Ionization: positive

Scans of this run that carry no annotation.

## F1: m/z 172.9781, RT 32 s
102.9479 (32), 115.9634 (29), 123.9445 (17), 124.0870 (21), 125.9607 (28), 128.9471 (19), 131.9288 (30), 132.9532 (29), 140.9518 (23), 142.9635 (24), 143.9770 (20), 147.9669 (27), 153.9610 (77), 153.9845 (29), 155.9744 (100), 160.9734 (26), 167.0120 (45), 169.9516 (26)

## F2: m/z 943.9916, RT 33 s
413.9751 (11), 530.7654 (5), 538.8007 (6), 551.8956 (9), 568.6614 (4), 571.7492 (4), 685.8538 (4), 688.6367 (6), 756.4837 (5), 765.0762 (4), 767.6837 (5), 835.6945 (4), 943.9905 (100)

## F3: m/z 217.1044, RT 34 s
98.9801 (11), 132.9604 (6), 134.9957 (8), 147.9900 (5), 151.9345 (7), 155.9812 (13), 158.0775 (9), 173.9809 (6), 177.0203 (7), 185.9753 (8), 192.9736 (5), 210.9854 (6), 217.1040 (100)

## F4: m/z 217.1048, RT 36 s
136.9538 (5), 141.0904 (4), 162.0664 (7), 165.0767 (5), 167.0231 (8), 172.0755 (4), 173.9814 (8), 174.9828 (5), 177.9808 (5), 191.9659 (8), 192.0047 (4), 195.9634 (5), 201.9936 (7), 209.9844 (5), 213.0171 (7), 214.0494 (6), 214.9866 (6), 217.1044 (100)

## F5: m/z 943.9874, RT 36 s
186.8879 (10), 262.9635 (6), 265.0774 (11), 374.7711 (9), 502.8558 (9), 503.8040 (10), 565.9614 (7), 713.5790 (12), 762.8026 (5), 774.6408 (5), 783.0588 (7), 800.9177 (7), 836.6242 (7), 843.9987 (7), 902.0123 (7), 943.9852 (100)

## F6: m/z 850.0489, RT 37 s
164.9264 (5), 164.9574 (5), 167.9681 (5), 180.9830 (5), 208.9265 (6), 227.9240 (8), 240.9553 (6), 240.9976 (5), 243.9410 (9), 245.9309 (16), 246.9176 (9), 271.9498 (6), 451.9631 (6), 543.9605 (9), 675.9812 (19), 808.0042 (100), 808.9279 (6), 809.0046 (27)

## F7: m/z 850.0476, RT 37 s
84.9637 (4), 111.9742 (4), 131.9543 (4), 236.9600 (7), 245.9339 (12), 246.9208 (10), 317.9326 (7), 339.9465 (4), 340.9244 (4), 346.9910 (4), 411.9540 (5), 444.0214 (4), 452.9977 (4), 675.9793 (6), 807.9940 (100), 809.0104 (19), 810.0140 (7), 850.0453 (13)

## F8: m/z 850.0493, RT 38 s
164.9342 (8), 227.9247 (9), 243.9359 (13), 245.9378 (25), 246.9196 (8), 247.9337 (12), 263.8615 (9), 266.9245 (9), 319.9417 (10), 429.9608 (8), 471.9683 (12), 665.8915 (8), 675.9713 (16), 678.4145 (9), 695.9855 (8), 807.9963 (100), 808.9800 (10), 850.0397 (13)

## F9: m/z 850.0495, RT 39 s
84.9635 (5), 194.9493 (6), 227.9331 (6), 230.9130 (8), 243.9421 (8), 245.9381 (17), 246.9172 (7), 248.9162 (10), 250.9121 (6), 329.9705 (6), 373.0338 (7), 401.9571 (6), 431.9427 (6), 675.9763 (14), 807.0278 (5), 808.0046 (100), 808.9993 (21), 810.0025 (8)

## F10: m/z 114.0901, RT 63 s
90.9466 (17), 114.0915 (100)

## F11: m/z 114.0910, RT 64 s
88.0187 (8), 90.0168 (10), 90.9188 (7), 90.9455 (3), 114.0929 (100)

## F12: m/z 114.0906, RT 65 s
90.9483 (9), 114.0913 (100)

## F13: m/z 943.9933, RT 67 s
340.8865 (7), 382.1090 (8), 395.4791 (11), 531.7056 (23), 547.0087 (6), 618.8903 (9), 628.8057 (5), 654.7855 (10), 657.9479 (6), 766.8267 (7), 790.0020 (6), 811.6802 (5), 812.7524 (5), 891.5696 (11), 936.4670 (6), 940.9995 (12), 943.9927 (100)

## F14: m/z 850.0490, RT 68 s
162.9658 (8), 212.9169 (11), 225.9335 (12), 232.9278 (7), 234.9627 (12), 243.9447 (9), 245.9279 (14), 246.9201 (14), 248.9303 (8), 258.9596 (8), 337.9445 (9), 381.9585 (8), 391.9371 (8), 523.9422 (8), 543.9578 (8), 676.0054 (18), 808.0010 (100), 809.0038 (18)

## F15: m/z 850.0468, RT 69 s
151.0114 (7), 212.9189 (8), 243.9369 (11), 243.9627 (6), 245.9328 (17), 246.9064 (8), 247.9424 (6), 254.9612 (6), 257.9604 (6), 337.9483 (8), 411.9393 (9), 563.9542 (11), 583.9689 (7), 675.9715 (14), 695.9637 (6), 807.9951 (100), 809.0051 (18), 850.0346 (9)

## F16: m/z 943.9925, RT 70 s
319.2293 (10), 545.9651 (14), 602.6560 (8), 618.8091 (5), 658.9608 (8), 776.4550 (12), 790.0063 (5), 790.9909 (5), 869.2847 (7), 943.9890 (100)

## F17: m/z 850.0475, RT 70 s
215.9694 (5), 233.9816 (4), 234.9206 (4), 245.9371 (15), 247.0852 (5), 247.9291 (4), 295.9515 (5), 350.9736 (5), 355.9581 (7), 431.9530 (4), 664.5012 (4), 675.9947 (7), 676.9943 (5), 714.7806 (4), 808.0013 (100), 809.0068 (17), 810.0177 (6), 850.0381 (15)

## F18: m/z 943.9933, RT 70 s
218.9702 (8), 219.9624 (10), 222.8268 (10), 364.8522 (4), 417.1651 (6), 507.5068 (7), 539.8552 (4), 584.8063 (5), 645.6910 (5), 656.2928 (6), 666.5906 (6), 724.9631 (5), 768.0282 (6), 872.3726 (9), 943.9858 (100)

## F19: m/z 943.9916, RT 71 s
163.0377 (5), 195.0811 (13), 247.9393 (7), 339.8870 (11), 393.9387 (10), 426.9625 (5), 460.7121 (5), 566.0902 (7), 630.8430 (9), 696.8653 (5), 704.1921 (6), 718.6005 (8), 745.8473 (5), 756.7368 (7), 874.7165 (8), 882.7010 (5), 940.9913 (13), 943.9949 (100)

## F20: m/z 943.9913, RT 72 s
202.9480 (6), 309.7475 (6), 319.0670 (5), 344.8261 (15), 407.0385 (8), 407.4996 (8), 493.9376 (7), 555.7464 (6), 566.9590 (5), 619.9144 (6), 730.2369 (8), 749.4325 (7), 769.5643 (5), 781.6909 (6), 893.5482 (11), 902.0012 (8), 941.9694 (8), 943.9900 (100)

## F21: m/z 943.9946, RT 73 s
332.9017 (5), 397.8876 (5), 438.8638 (8), 458.7982 (10), 471.9543 (5), 503.9472 (4), 735.7069 (11), 817.5493 (4), 943.9881 (100)

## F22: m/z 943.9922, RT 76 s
223.8988 (10), 228.9000 (10), 271.9888 (9), 295.9162 (13), 331.2113 (6), 372.9262 (8), 437.9766 (6), 462.7789 (9), 581.7066 (7), 605.8568 (9), 677.9761 (6), 682.8327 (7), 713.0690 (6), 713.5084 (7), 726.6642 (6), 887.9175 (8), 941.4935 (12), 943.9907 (100)

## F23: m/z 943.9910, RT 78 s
256.9624 (10), 312.3338 (13), 348.9527 (5), 369.6768 (7), 429.8820 (7), 430.8629 (8), 488.9852 (8), 522.7932 (6), 526.7159 (9), 540.8422 (6), 723.6896 (12), 751.9537 (9), 768.6074 (8), 943.9964 (100)

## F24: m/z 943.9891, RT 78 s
289.8527 (8), 308.1540 (11), 317.8816 (9), 360.7097 (8), 371.7530 (14), 390.7602 (15), 439.1072 (9), 451.4795 (10), 523.3954 (10), 607.3283 (10), 796.8065 (9), 901.9803 (8), 940.9163 (9), 943.9916 (100)

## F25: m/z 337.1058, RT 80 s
127.1093 (5), 133.0818 (6), 244.9948 (8), 251.0682 (9), 261.0366 (5), 265.0835 (5), 279.1637 (6), 331.2113 (4), 335.0767 (7), 335.2275 (8), 337.1041 (100)

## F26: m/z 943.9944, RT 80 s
151.9903 (12), 297.9645 (7), 319.9370 (8), 433.9068 (9), 548.7089 (5), 549.7811 (7), 702.6716 (7), 773.7975 (8), 802.3898 (7), 900.8724 (8), 943.9969 (100)

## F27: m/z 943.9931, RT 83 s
124.0374 (4), 350.9212 (6), 374.4000 (12), 440.9573 (9), 522.8844 (6), 620.9898 (7), 684.7202 (7), 940.9553 (7), 944.0040 (100)

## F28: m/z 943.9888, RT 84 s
368.9520 (4), 380.0165 (11), 405.8987 (7), 410.9698 (5), 492.8737 (5), 586.9916 (5), 633.7772 (6), 655.0098 (4), 662.6283 (6), 704.6357 (6), 733.6698 (4), 758.8082 (5), 800.6862 (5), 836.8870 (4), 844.0085 (3), 870.5978 (4), 887.2415 (5), 943.9917 (100)

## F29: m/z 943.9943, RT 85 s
185.0421 (6), 236.9488 (5), 283.9905 (5), 319.9313 (4), 342.7910 (5), 373.8258 (6), 443.7586 (4), 501.7884 (4), 541.5630 (5), 659.9761 (3), 677.9579 (3), 723.7302 (4), 725.2355 (4), 787.7128 (5), 838.8691 (4), 901.9891 (4), 916.9402 (3), 943.9876 (100)

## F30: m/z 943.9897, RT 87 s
155.9826 (9), 284.7815 (7), 289.9583 (12), 350.9390 (5), 378.7400 (5), 382.7846 (8), 416.8418 (6), 542.9001 (8), 575.2595 (7), 729.9032 (7), 739.7275 (9), 801.5562 (5), 810.5285 (5), 874.9594 (14), 940.9949 (15), 943.9970 (100)
